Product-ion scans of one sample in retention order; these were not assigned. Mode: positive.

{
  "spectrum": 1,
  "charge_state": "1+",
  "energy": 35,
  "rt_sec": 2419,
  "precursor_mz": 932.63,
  "peakList": [[553.49, 57], [752.19, 100], [914.06, 62]]
}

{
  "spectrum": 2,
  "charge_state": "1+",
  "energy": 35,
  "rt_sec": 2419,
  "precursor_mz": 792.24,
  "peakList": [[268.11, 3], [310.11, 48], [376.72, 3], [377.87, 100], [396.10, 4], [469.79, 5], [491.44, 10], [507.35, 5], [531.46, 3], [549.94, 4], [583.88, 7], [588.06, 4], [603.47, 4], [651.46, 4], [691.26, 5], [749.58, 12], [773.36, 22], [774.17, 4]]
}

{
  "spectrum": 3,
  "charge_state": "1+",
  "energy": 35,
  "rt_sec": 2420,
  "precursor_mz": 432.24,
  "peakList": [[295.23, 2], [414.48, 23], [415.16, 100], [423.38, 2]]
}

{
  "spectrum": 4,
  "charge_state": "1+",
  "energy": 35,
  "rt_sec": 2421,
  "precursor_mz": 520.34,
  "peakList": [[184.14, 100], [345.19, 2], [502.33, 63]]
}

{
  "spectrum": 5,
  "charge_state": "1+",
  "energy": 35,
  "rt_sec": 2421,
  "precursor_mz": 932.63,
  "peakList": [[452.08, 56], [521.49, 18], [570.38, 13], [604.49, 21], [634.26, 37], [683.65, 42], [734.46, 10], [757.13, 100], [760.60, 24], [827.37, 12]]
}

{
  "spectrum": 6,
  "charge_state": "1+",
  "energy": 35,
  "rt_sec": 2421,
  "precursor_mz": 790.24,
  "peakList": [[308.09, 35], [355.04, 3], [374.44, 6], [375.86, 100], [600.67, 6], [608.94, 12], [610.77, 6], [617.57, 4], [627.37, 14], [630.50, 8], [632.15, 4], [636.37, 6], [680.23, 6], [683.90, 13], [723.20, 5], [754.51, 5], [771.06, 8], [772.76, 11]]
}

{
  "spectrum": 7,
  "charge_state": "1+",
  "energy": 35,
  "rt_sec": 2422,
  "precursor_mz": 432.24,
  "peakList": [[166.32, 3], [267.02, 2], [341.49, 3], [342.78, 6], [346.14, 2], [372.16, 4], [386.28, 7], [387.19, 4], [397.49, 3], [401.25, 3], [401.93, 2], [404.24, 2], [409.06, 3], [414.42, 29], [415.24, 100], [417.15, 2], [423.41, 5], [424.26, 2]]
}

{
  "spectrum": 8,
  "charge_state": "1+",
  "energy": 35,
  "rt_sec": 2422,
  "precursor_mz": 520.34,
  "peakList": [[184.15, 100], [345.00, 3], [502.31, 62]]
}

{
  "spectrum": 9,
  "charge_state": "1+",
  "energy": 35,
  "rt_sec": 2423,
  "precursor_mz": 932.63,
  "peakList": [[605.91, 8], [620.16, 44], [654.24, 13], [655.55, 46], [661.51, 100], [681.51, 22], [770.44, 21], [781.29, 14], [835.43, 48], [851.14, 38], [875.60, 25], [877.63, 7], [891.88, 40], [914.28, 33]]
}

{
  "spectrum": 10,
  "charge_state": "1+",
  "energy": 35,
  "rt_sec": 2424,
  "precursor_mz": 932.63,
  "peakList": [[307.14, 37], [312.07, 25], [455.14, 71], [500.19, 98], [653.79, 36], [704.60, 59], [791.66, 20], [820.31, 59], [889.41, 24], [902.41, 42], [914.80, 100]]
}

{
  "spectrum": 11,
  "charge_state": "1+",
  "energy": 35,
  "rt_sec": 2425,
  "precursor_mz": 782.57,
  "peakList": [[289.22, 26], [468.24, 5], [472.33, 9], [501.38, 12], [502.43, 100], [520.49, 61], [554.17, 12], [578.31, 10], [599.50, 20], [627.85, 9], [640.75, 62], [651.35, 24], [653.37, 18], [666.07, 8], [678.44, 19], [708.29, 8], [709.20, 10], [738.36, 10]]
}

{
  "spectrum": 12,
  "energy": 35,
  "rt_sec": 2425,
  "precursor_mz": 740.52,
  "peakList": [[599.39, 100]]
}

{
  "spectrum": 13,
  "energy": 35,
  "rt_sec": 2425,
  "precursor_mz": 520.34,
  "peakList": [[184.12, 100], [345.08, 13], [502.31, 69]]
}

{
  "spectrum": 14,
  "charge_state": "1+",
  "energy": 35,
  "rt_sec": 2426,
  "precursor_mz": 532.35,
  "peakList": [[243.31, 8], [261.26, 14], [263.24, 6], [335.35, 20], [353.20, 91], [412.13, 6], [415.28, 5], [431.44, 4], [443.41, 5], [461.42, 5], [478.93, 6], [489.54, 7], [490.98, 4], [496.67, 7], [497.29, 100], [505.43, 7], [514.18, 15], [515.05, 9]]
}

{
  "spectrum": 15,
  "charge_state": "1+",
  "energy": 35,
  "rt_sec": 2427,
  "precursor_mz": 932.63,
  "peakList": [[407.18, 21], [462.98, 9], [531.30, 17], [533.07, 21], [602.24, 18], [636.52, 14], [644.37, 34], [682.89, 100], [718.62, 25], [722.46, 9], [733.70, 7], [751.33, 12], [770.22, 51], [863.60, 20], [886.52, 14]]
}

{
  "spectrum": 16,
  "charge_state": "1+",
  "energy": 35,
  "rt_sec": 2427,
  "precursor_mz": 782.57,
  "peakList": [[263.33, 11], [295.09, 5], [316.22, 10], [351.40, 4], [425.19, 8], [482.63, 6], [502.36, 83], [504.48, 19], [510.29, 29], [520.47, 100], [599.73, 7], [610.54, 16], [641.45, 23], [652.05, 8], [684.42, 6], [746.38, 15], [764.33, 15], [765.43, 21]]
}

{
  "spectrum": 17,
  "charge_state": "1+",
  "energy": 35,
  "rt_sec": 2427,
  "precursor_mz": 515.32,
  "peakList": [[233.09, 25], [341.11, 16], [350.37, 61], [353.28, 20], [375.27, 16], [377.60, 8], [379.18, 9], [384.26, 8], [387.58, 19], [396.10, 24], [398.43, 9], [433.76, 10], [437.33, 10], [457.84, 9], [461.38, 17], [479.32, 29], [486.21, 9], [497.34, 100]]
}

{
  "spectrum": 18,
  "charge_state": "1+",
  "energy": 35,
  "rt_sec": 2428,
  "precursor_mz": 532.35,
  "peakList": [[243.17, 12], [261.27, 9], [308.18, 4], [309.76, 3], [335.27, 20], [352.66, 11], [353.30, 54], [370.12, 8], [412.78, 6], [442.01, 6], [447.25, 6], [476.69, 3], [479.08, 7], [497.20, 100], [505.19, 9], [513.58, 6], [514.38, 10], [515.26, 5]]
}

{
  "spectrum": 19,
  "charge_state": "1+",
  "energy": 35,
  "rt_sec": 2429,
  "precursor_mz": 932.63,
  "peakList": [[600.75, 53], [752.15, 100], [872.52, 83]]
}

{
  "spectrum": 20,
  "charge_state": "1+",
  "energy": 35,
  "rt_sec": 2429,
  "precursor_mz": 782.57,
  "peakList": [[334.06, 13], [337.41, 32], [370.16, 23], [411.84, 19], [502.41, 100], [520.16, 52], [553.69, 34], [566.56, 11], [615.26, 22], [639.33, 16], [641.18, 17], [653.19, 16], [698.98, 12], [723.45, 16], [735.82, 13], [739.23, 12], [755.40, 37], [764.55, 18]]
}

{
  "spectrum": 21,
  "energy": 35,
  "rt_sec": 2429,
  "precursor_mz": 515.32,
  "peakList": [[159.43, 22], [225.76, 13], [301.35, 12], [323.16, 17], [350.47, 80], [368.14, 55], [382.85, 46], [396.56, 81], [429.40, 14], [461.25, 27], [463.59, 13], [469.06, 20], [478.86, 47], [486.28, 23], [492.73, 13], [496.66, 35], [497.30, 100], [506.16, 65]]
}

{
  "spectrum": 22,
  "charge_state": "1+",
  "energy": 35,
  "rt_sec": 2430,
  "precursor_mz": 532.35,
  "peakList": [[215.15, 3], [243.24, 9], [253.34, 4], [261.05, 15], [297.12, 7], [322.15, 4], [335.35, 12], [353.12, 100], [358.15, 5], [395.17, 4], [446.32, 5], [447.17, 6], [486.96, 7], [497.09, 95], [497.70, 4], [505.40, 7], [513.57, 5], [514.48, 6]]
}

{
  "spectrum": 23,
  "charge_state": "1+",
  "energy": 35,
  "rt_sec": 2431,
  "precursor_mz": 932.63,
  "peakList": [[371.48, 52], [477.14, 15], [577.17, 28], [681.70, 26], [730.58, 70], [859.66, 100]]
}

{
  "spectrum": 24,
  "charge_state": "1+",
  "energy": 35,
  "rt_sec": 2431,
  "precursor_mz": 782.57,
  "peakList": [[338.46, 17], [385.01, 11], [402.55, 11], [443.26, 16], [502.30, 68], [520.33, 100], [557.18, 27], [592.05, 10], [599.53, 17], [634.23, 24], [641.08, 36], [642.12, 20], [651.85, 58], [670.26, 19], [722.85, 12], [737.74, 21], [747.18, 17], [764.34, 38]]
}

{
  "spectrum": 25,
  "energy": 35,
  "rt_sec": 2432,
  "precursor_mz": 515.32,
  "peakList": [[184.09, 15], [187.11, 18], [203.39, 19], [327.23, 15], [341.46, 27], [350.37, 52], [353.31, 21], [380.77, 13], [387.49, 29], [396.97, 22], [419.14, 17], [426.91, 26], [444.38, 14], [456.15, 24], [479.32, 41], [492.74, 28], [497.41, 100], [505.76, 46]]
}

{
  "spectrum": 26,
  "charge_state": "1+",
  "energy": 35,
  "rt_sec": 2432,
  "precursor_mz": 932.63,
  "peakList": [[314.37, 19], [370.27, 66], [410.22, 19], [486.34, 43], [653.40, 55], [655.08, 38], [678.40, 27], [709.16, 47], [752.82, 100], [809.56, 57], [835.32, 98], [915.43, 24]]
}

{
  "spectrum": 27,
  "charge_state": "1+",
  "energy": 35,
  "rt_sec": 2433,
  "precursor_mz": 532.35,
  "peakList": [[261.16, 14], [311.54, 8], [321.49, 11], [335.24, 23], [353.21, 77], [411.54, 8], [446.33, 9], [460.30, 15], [476.27, 11], [487.88, 10], [497.21, 100], [501.18, 13], [505.18, 9], [514.49, 15], [515.38, 8], [521.79, 20], [522.93, 13], [528.93, 8]]
}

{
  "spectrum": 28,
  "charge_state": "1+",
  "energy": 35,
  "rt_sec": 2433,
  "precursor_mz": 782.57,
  "peakList": [[458.42, 16], [479.09, 10], [502.37, 81], [520.28, 48], [556.41, 76], [609.06, 30], [610.53, 100], [620.42, 45], [624.01, 57], [650.12, 41], [692.49, 22], [699.15, 43], [719.43, 28], [720.22, 20], [736.14, 25], [755.12, 11]]
}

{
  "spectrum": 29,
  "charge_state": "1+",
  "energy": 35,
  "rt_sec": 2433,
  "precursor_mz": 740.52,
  "peakList": [[599.41, 100]]
}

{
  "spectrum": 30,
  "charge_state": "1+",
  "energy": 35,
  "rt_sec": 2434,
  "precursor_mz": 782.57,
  "peakList": [[352.39, 17], [494.27, 14], [500.74, 12], [502.46, 39], [520.38, 83], [526.57, 11], [610.12, 21], [637.27, 32], [640.28, 10], [649.17, 11], [652.04, 14], [688.96, 12], [698.69, 18], [706.56, 13], [736.13, 44], [742.15, 11], [762.52, 12], [764.19, 100]]
}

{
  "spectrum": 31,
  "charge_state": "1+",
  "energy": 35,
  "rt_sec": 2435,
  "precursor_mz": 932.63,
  "peakList": [[283.06, 32], [500.20, 26], [533.32, 22], [645.31, 21], [792.45, 97], [858.81, 100], [872.20, 52], [913.95, 60]]
}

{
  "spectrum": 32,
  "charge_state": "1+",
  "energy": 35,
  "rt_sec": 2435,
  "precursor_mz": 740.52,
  "peakList": [[599.33, 100]]
}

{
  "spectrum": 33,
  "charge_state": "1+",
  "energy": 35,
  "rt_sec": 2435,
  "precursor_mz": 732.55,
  "peakList": [[250.97, 24], [319.40, 100], [342.23, 24], [419.36, 28], [466.34, 18], [478.43, 44], [496.35, 36], [502.21, 27], [502.85, 21], [568.01, 17], [591.50, 31], [611.36, 26], [614.74, 61], [615.39, 20], [651.22, 53], [659.14, 36], [688.10, 37], [706.56, 19]]
}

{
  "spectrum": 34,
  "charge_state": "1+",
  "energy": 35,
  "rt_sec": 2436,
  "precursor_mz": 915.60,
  "peakList": [[315.32, 27], [385.29, 57], [488.06, 30], [545.45, 80], [590.06, 45], [608.28, 13], [637.25, 63], [702.48, 34], [753.23, 53], [783.30, 100], [843.50, 60], [848.37, 37], [883.66, 86]]
}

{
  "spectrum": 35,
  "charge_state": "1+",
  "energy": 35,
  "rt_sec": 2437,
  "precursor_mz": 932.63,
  "peakList": [[367.34, 44], [413.40, 69], [546.34, 18], [653.51, 100], [654.35, 34], [681.58, 34], [717.04, 28], [726.48, 36], [732.55, 44], [752.83, 34], [875.52, 72]]
}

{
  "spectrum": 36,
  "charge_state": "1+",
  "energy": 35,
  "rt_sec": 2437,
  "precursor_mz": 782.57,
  "peakList": [[283.26, 9], [367.38, 8], [502.40, 100], [520.28, 41], [553.15, 16], [607.79, 10], [611.25, 14], [631.75, 10], [640.87, 13], [641.88, 12], [651.97, 30], [718.42, 18], [735.43, 32], [736.28, 19], [745.90, 28], [750.95, 15], [761.69, 9], [764.55, 15]]
}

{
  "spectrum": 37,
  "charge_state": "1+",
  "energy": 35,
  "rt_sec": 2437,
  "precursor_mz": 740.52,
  "peakList": [[599.41, 100]]
}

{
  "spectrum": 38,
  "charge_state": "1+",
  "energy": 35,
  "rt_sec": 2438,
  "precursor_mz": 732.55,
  "peakList": [[217.37, 24], [319.32, 37], [411.26, 52], [415.28, 32], [453.37, 34], [475.98, 100], [478.33, 52], [502.49, 48], [547.32, 33], [591.35, 66], [602.31, 28], [658.47, 27], [678.66, 34], [686.72, 66], [688.14, 66], [694.63, 26], [714.27, 60], [714.89, 38]]
}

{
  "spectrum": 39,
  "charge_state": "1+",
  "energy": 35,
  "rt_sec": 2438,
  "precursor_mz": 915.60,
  "peakList": [[608.45, 30], [753.19, 47], [798.27, 31], [846.30, 100], [855.79, 79]]
}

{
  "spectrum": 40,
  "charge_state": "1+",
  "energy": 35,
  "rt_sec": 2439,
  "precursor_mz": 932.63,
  "peakList": [[313.55, 100], [479.00, 52], [681.45, 96], [701.35, 62], [749.24, 22], [770.13, 36], [788.42, 25]]
}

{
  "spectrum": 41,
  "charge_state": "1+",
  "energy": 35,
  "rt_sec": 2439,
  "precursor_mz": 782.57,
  "peakList": [[380.26, 15], [443.53, 10], [455.75, 22], [480.68, 21], [487.56, 12], [502.37, 100], [520.42, 41], [572.38, 12], [599.40, 29], [641.16, 11], [651.49, 44], [662.19, 25], [670.55, 19], [725.44, 17], [731.05, 25], [736.20, 22], [752.25, 18], [763.88, 14]]
}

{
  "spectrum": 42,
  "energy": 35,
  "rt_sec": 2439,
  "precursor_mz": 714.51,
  "peakList": [[573.45, 100]]
}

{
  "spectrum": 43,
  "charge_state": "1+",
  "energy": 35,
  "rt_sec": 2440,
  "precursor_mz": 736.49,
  "peakList": [[595.35, 100]]
}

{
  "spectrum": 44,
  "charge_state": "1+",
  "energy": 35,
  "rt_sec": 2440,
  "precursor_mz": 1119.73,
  "peakList": [[431.21, 13], [796.42, 38], [863.63, 72], [1043.84, 100]]
}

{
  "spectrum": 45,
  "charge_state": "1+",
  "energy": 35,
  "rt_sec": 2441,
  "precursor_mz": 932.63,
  "peakList": [[415.28, 21], [752.50, 31], [781.45, 43], [794.09, 68], [819.08, 100], [846.06, 39], [904.41, 47]]
}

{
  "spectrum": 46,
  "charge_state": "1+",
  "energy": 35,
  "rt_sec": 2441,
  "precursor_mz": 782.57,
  "peakList": [[455.18, 9], [476.14, 14], [502.32, 98], [520.15, 100], [610.30, 23], [627.93, 16], [634.49, 10], [640.73, 15], [641.45, 56], [642.51, 28], [643.52, 10], [665.64, 9], [708.48, 9], [723.45, 27], [736.08, 25], [764.47, 36], [765.31, 17], [769.29, 14]]
}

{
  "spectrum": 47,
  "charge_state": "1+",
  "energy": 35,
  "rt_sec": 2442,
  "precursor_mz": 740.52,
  "peakList": [[599.37, 100]]
}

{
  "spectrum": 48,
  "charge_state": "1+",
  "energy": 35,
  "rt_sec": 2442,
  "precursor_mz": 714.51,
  "peakList": [[573.44, 100]]
}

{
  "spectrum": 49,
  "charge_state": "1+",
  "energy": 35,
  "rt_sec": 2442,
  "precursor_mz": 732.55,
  "peakList": [[319.07, 100], [349.14, 49], [422.68, 35], [476.61, 44], [478.59, 75], [496.21, 70], [502.07, 42], [503.18, 48], [571.91, 62], [577.38, 32], [591.27, 52], [601.74, 72], [614.39, 29], [634.10, 64], [651.42, 34], [658.64, 86], [693.89, 31], [696.09, 81]]
}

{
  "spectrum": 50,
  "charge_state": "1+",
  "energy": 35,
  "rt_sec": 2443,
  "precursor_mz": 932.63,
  "peakList": [[429.28, 77], [443.26, 17], [654.46, 36], [681.40, 13], [785.47, 23], [870.60, 100], [914.69, 34]]
}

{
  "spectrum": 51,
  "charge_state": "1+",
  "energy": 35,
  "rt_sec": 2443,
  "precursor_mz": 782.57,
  "peakList": [[247.31, 10], [316.14, 9], [353.55, 7], [451.26, 9], [502.48, 100], [520.42, 30], [543.13, 11], [557.23, 9], [599.78, 22], [622.30, 8], [628.52, 16], [641.33, 7], [670.63, 14], [692.25, 14], [693.56, 20], [708.31, 21], [736.41, 32], [764.24, 55]]
}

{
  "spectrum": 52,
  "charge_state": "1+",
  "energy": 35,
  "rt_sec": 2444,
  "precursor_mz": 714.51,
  "peakList": [[573.39, 100]]
}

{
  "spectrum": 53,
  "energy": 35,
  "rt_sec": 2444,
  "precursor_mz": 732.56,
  "peakList": [[319.03, 63], [349.06, 25], [419.38, 22], [427.44, 21], [476.04, 52], [496.51, 26], [502.27, 100], [503.18, 17], [521.39, 20], [570.20, 28], [601.77, 48], [620.05, 17], [634.29, 25], [658.62, 35], [673.16, 24], [685.98, 17], [714.12, 29], [715.45, 37]]
}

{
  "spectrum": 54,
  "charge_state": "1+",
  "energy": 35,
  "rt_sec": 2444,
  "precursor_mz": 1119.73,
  "peakList": [[534.88, 38], [771.49, 91], [793.92, 100], [877.32, 43], [949.66, 25], [957.09, 15], [1101.71, 62]]
}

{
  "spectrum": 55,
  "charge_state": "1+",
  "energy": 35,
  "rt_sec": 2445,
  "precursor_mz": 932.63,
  "peakList": [[306.06, 83], [563.42, 66], [573.59, 100], [593.46, 66], [681.48, 45], [702.91, 29], [715.07, 34], [752.26, 44], [805.83, 27], [853.98, 90], [914.08, 28], [915.09, 52]]
}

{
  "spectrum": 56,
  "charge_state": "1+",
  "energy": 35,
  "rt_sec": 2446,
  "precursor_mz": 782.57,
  "peakList": [[404.89, 10], [441.89, 15], [470.30, 8], [488.38, 8], [502.46, 83], [520.39, 100], [523.54, 16], [577.37, 12], [620.05, 14], [643.20, 17], [664.33, 17], [680.17, 28], [684.39, 18], [706.62, 9], [709.06, 23], [735.74, 24], [763.72, 17], [764.34, 12]]
}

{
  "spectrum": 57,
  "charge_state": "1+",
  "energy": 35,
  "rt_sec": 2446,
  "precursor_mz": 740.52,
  "peakList": [[599.47, 100]]
}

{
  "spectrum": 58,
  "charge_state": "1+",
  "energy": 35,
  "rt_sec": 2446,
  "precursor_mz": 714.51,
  "peakList": [[573.43, 100]]
}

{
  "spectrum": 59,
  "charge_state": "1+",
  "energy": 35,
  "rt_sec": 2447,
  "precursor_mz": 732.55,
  "peakList": [[266.25, 41], [319.28, 50], [430.10, 26], [476.31, 47], [478.17, 55], [496.23, 100], [502.55, 72], [504.15, 58], [513.16, 46], [549.68, 74], [570.13, 34], [584.98, 35], [603.17, 47], [658.95, 40], [680.04, 34], [683.12, 29], [688.28, 28], [709.88, 59]]
}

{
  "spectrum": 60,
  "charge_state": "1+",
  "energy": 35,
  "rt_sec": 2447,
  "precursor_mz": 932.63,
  "peakList": [[313.52, 52], [533.16, 100], [540.17, 42], [580.18, 15], [605.36, 65], [713.78, 80], [915.60, 45]]
}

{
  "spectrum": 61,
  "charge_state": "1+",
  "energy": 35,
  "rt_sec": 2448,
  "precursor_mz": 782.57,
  "peakList": [[233.11, 15], [406.11, 9], [442.09, 16], [497.21, 18], [502.24, 100], [520.25, 58], [585.47, 23], [599.44, 17], [610.50, 78], [641.58, 27], [647.29, 18], [659.15, 24], [672.42, 12], [677.47, 14], [710.79, 11], [733.00, 15], [759.84, 40], [764.20, 34]]
}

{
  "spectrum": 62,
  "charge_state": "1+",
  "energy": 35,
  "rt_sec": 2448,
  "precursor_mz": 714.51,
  "peakList": [[572.81, 5], [573.48, 100]]
}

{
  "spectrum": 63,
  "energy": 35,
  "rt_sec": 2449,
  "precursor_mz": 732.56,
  "peakList": [[319.29, 53], [458.69, 22], [474.14, 19], [476.56, 39], [478.17, 42], [496.29, 19], [502.46, 70], [559.47, 37], [577.61, 33], [601.71, 94], [609.50, 20], [642.31, 32], [652.52, 21], [658.59, 89], [673.23, 21], [691.06, 32], [694.13, 30], [714.34, 100]]
}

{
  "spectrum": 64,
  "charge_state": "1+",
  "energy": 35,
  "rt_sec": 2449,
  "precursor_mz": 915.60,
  "peakList": [[305.55, 19], [361.31, 28], [516.11, 22], [545.00, 20], [633.42, 28], [653.17, 31], [659.54, 14], [753.10, 23], [759.32, 17], [764.83, 40], [771.17, 11], [851.06, 44], [869.04, 31], [883.55, 100]]
}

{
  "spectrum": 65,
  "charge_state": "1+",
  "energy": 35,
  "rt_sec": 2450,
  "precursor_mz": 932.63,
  "peakList": [[507.35, 100], [640.57, 66], [655.48, 59], [769.72, 64], [803.25, 64]]
}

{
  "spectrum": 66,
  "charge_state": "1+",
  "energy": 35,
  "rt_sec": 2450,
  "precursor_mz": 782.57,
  "peakList": [[474.36, 20], [502.45, 100], [520.10, 45], [568.97, 27], [595.61, 9], [599.10, 16], [610.20, 9], [610.85, 9], [623.74, 19], [641.33, 16], [642.34, 11], [679.09, 11], [682.37, 25], [684.74, 15], [692.38, 10], [719.04, 11], [750.82, 15], [764.69, 77]]
}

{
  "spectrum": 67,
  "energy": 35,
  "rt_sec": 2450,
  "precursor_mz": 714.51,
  "peakList": [[573.41, 100]]
}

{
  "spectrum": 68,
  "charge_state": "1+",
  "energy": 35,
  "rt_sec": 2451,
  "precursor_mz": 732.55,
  "peakList": [[313.48, 8], [319.14, 21], [476.47, 26], [478.36, 34], [488.37, 10], [496.72, 8], [502.34, 66], [536.62, 10], [542.11, 7], [577.74, 36], [591.57, 15], [602.21, 100], [605.39, 13], [610.86, 9], [624.82, 9], [658.44, 31], [705.35, 7], [714.83, 10]]
}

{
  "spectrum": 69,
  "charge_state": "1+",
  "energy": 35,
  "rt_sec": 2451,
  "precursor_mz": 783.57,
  "peakList": [[443.16, 9], [453.25, 100], [502.29, 13], [503.50, 16], [514.64, 17], [519.46, 17], [598.29, 11], [602.89, 15], [609.33, 23], [639.47, 11], [670.71, 10], [686.72, 14], [716.41, 14], [720.43, 11], [736.86, 11], [745.41, 14], [749.22, 9], [765.22, 28]]
}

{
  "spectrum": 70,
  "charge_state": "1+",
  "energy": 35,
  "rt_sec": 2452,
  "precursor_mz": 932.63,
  "peakList": [[303.49, 76], [577.30, 36], [593.88, 69], [654.01, 59], [733.60, 15], [735.32, 48], [911.10, 100], [915.70, 44]]
}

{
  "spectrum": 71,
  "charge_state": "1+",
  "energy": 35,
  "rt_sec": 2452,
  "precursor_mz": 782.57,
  "peakList": [[266.62, 21], [397.18, 31], [467.27, 22], [500.43, 25], [502.33, 100], [520.35, 74], [522.42, 19], [524.48, 20], [554.15, 25], [598.99, 31], [622.47, 15], [684.94, 29], [702.50, 17], [707.96, 13], [713.44, 36], [736.42, 13], [763.72, 45], [764.56, 19]]
}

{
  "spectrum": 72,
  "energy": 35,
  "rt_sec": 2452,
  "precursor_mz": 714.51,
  "peakList": [[573.36, 100]]
}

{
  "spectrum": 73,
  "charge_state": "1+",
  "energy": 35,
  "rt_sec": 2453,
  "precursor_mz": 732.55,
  "peakList": [[319.22, 86], [320.39, 23], [322.99, 30], [337.03, 36], [337.68, 46], [395.26, 24], [409.08, 23], [411.21, 58], [425.26, 25], [457.40, 25], [476.61, 54], [478.54, 31], [494.48, 47], [502.28, 74], [507.39, 26], [610.72, 28], [658.52, 100], [714.45, 61]]
}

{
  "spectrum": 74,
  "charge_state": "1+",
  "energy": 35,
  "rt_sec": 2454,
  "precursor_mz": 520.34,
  "peakList": [[184.15, 34], [502.35, 100]]
}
